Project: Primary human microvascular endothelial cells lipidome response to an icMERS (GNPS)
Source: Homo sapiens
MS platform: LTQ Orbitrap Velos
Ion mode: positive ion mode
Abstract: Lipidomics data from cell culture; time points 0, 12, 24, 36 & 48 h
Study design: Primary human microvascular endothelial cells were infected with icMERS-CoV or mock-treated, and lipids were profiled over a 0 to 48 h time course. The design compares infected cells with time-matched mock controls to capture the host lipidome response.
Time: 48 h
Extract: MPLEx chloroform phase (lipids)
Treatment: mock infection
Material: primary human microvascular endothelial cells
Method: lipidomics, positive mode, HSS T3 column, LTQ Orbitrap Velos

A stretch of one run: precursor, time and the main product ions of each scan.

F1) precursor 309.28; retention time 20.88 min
74.0664 (I=8)
109.0906 (I=15)
123.1043 (I=11)
137.1216 (I=10)
151.1560 (I=15)
165.1340 (I=14)
179.1813 (I=8)
207.1165 (I=7)
244.1769 (I=11)
251.1942 (I=25)
253.2457 (I=7)
273.2909 (I=20)
277.3415 (I=7)
291.2733 (I=100)

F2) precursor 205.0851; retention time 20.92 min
121.0950 (I=9)
149.0474 (I=100)
161.1418 (I=7)
187.1827 (I=17)

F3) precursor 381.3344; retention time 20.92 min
95.0850 (I=17)
97.1007 (I=10)
109.1008 (I=47)
111.0801 (I=9)
111.1164 (I=12)
123.1165 (I=28)
137.1322 (I=16)
149.0595 (I=15)
149.1322 (I=12)
151.1478 (I=29)
163.1478 (I=15)
191.1791 (I=17)
345.3145 (I=23)
363.3249 (I=100)

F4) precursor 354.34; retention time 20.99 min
125.1420 (I=3)
235.2255 (I=2)
241.2991 (I=3)
267.0645 (I=5)
281.3371 (I=2)
298.2687 (I=3)
301.2902 (I=4)
308.3414 (I=2)
312.3430 (I=4)
319.3269 (I=25)
326.3514 (I=8)
336.3964 (I=35)
337.3068 (I=100)

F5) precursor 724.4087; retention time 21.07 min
637.5015 (I=22)
638.3989 (I=29)
647.3571 (I=14)
661.5806 (I=27)
666.5531 (I=20)
675.4340 (I=13)
688.6459 (I=14)
689.5579 (I=18)
692.5908 (I=15)
705.6227 (I=21)
706.6439 (I=100)
707.6234 (I=62)
715.4736 (I=17)
716.4216 (I=27)

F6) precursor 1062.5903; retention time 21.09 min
283.2509 (I=38)
437.2579 (I=2)
613.4648 (I=2)
763.7383 (I=3)
877.9089 (I=2)
1001.8001 (I=3)
1002.8567 (I=10)
1027.7264 (I=2)
1044.8617 (I=14)
1045.8208 (I=100)

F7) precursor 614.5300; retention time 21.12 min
140.1433 (I=16)
141.1466 (I=1)
460.4121 (I=4)
461.4157 (I=1)
475.3990 (I=5)
476.4059 (I=5)
501.4141 (I=2)
502.4111 (I=9)
503.4172 (I=8)
542.4916 (I=1)
599.5146 (I=1)
614.5349 (I=100)

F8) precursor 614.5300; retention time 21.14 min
140.0775 (I=4)
363.2668 (I=2)
460.4036 (I=11)
475.3962 (I=33)
501.6670 (I=12)
502.4319 (I=100)
503.3503 (I=6)
542.5233 (I=2)
597.5069 (I=2)
599.5522 (I=3)

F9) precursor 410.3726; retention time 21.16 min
282.3318 (I=11)
350.3795 (I=7)
352.4192 (I=55)
354.2656 (I=5)
364.3679 (I=10)
365.4344 (I=7)
368.6528 (I=8)
369.2938 (I=12)
374.3402 (I=11)
375.4200 (I=6)
391.4640 (I=12)
392.3875 (I=100)
393.3324 (I=33)
410.3746 (I=70)

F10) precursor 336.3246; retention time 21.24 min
170.1689 (I=2)
184.1751 (I=3)
210.2682 (I=2)
221.1876 (I=3)
224.2084 (I=13)
226.2349 (I=4)
238.2490 (I=3)
240.2630 (I=5)
252.2584 (I=2)
254.2437 (I=3)
266.2536 (I=3)
280.2789 (I=3)
301.3137 (I=35)
319.3462 (I=100)

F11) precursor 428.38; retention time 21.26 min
98.9812 (I=8)
106.1308 (I=12)
137.8674 (I=8)
150.8803 (I=8)
305.0139 (I=8)
309.2772 (I=100)
325.3283 (I=40)
342.1079 (I=9)
356.2765 (I=20)
384.3086 (I=15)
409.4952 (I=9)

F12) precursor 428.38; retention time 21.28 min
309.2626 (I=54)
341.0618 (I=49)
354.3323 (I=9)
359.0360 (I=10)
365.3793 (I=62)
370.3431 (I=10)
371.3619 (I=13)
372.3081 (I=17)
373.1835 (I=12)
383.3384 (I=87)
384.3314 (I=11)
393.3326 (I=17)
410.3252 (I=77)
411.2898 (I=100)
